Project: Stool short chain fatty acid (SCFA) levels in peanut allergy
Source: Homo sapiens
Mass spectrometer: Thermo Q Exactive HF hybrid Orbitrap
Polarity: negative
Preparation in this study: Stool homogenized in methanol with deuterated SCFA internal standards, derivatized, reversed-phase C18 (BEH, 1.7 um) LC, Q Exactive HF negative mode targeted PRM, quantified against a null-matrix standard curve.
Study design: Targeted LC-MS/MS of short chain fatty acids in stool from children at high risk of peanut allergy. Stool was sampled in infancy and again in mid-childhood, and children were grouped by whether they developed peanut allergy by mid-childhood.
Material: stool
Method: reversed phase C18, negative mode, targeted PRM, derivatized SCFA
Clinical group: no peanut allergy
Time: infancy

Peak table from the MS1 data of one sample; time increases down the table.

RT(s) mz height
296 199.8994 1.6e4
296 284.9549 5.3e3
296 168.9197 5.0e3
296 203.0559 2.5e4
296 182.9455 7.7e3
296 271.9023 6.5e3
296 213.8875 5.5e3
296 296.8908 5.4e3
296 434.8741 5.3e3
296 160.9148 5.2e3
296 270.9489 5.2e3
296 395.9621 5.1e3
297 189.0165 5.6e3
297 308.9075 5.5e3
297 192.8902 4.9e3
297 475.8607 4.8e3
297 365.8899 1.1e4
297 211.9080 8.0e3
297 339.0315 5.3e3
297 199.8991 1.6e4
297 249.9423 5.1e3
297 327.9217 2.6e4
297 271.0441 1.9e4
297 324.9087 7.4e3
297 366.8704 6.7e3
297 171.0293 6.4e3
297 362.9417 6.4e3
297 483.8552 6.0e3
297 194.9665 5.8e3
298 174.9142 2.4e4
298 235.8615 1.7e4
298 180.8124 9.7e3
298 242.8761 7.1e3
298 222.8859 6.6e3
298 186.1132 5.4e3
298 189.8886 5.4e3
298 370.8874 1.5e4
298 171.9405 6.8e3
298 198.9224 6.2e3
298 186.9336 5.3e3
298 396.1056 9.7e3
298 271.9248 7.0e3
298 204.9367 6.6e3
298 401.8832 5.9e3
298 244.9605 5.7e3
298 264.9289 4.8e3
298 218.0458 7.0e3
298 387.8765 5.5e3
298 201.8948 5.2e3
299 325.9070 7.7e3
299 310.0687 6.8e3
299 230.9000 5.8e3
299 249.9051 5.5e3
299 236.9124 5.5e3
299 301.8784 5.2e3
299 305.8612 4.9e3
299 168.9197 5.7e3
299 240.9249 5.4e3
299 390.8925 5.4e3
299 250.8844 5.1e3
299 174.9967 2.4e4
299 235.9905 1.7e4
299 414.8908 5.4e3
300 237.9562 4.9e3
300 288.9150 5.6e3
300 287.9131 6.7e3
300 190.9042 6.0e3
300 155.0343 5.4e3
300 422.9456 5.1e3
300 308.9075 5.0e3
301 464.8794 6.2e3
301 463.8967 5.8e3
301 423.8438 8.3e3
301 323.9388 6.7e3
301 401.8832 5.5e3
301 339.9124 1.1e4
301 228.9942 7.4e3
301 447.9103 6.6e3
301 360.1056 1.3e4
301 276.9226 7.1e3
301 323.9097 5.7e3
301 270.9490 5.6e3
302 192.9324 6.5e3
302 177.9518 5.4e3
302 255.8224 5.2e3
302 358.0821 2.1e4
302 447.0545 1.6e4
302 461.0493 1.1e4
302 166.0138 9.3e3
302 455.0620 7.9e3
302 384.8757 7.8e3
302 249.9051 6.1e3
302 324.9431 6.0e3
302 189.8886 5.0e3
302 199.0973 5.0e3
302 487.0430 2.3e4
302 415.0437 1.8e4
302 199.8993 1.5e4
302 442.0627 7.7e3
302 384.8630 5.9e3
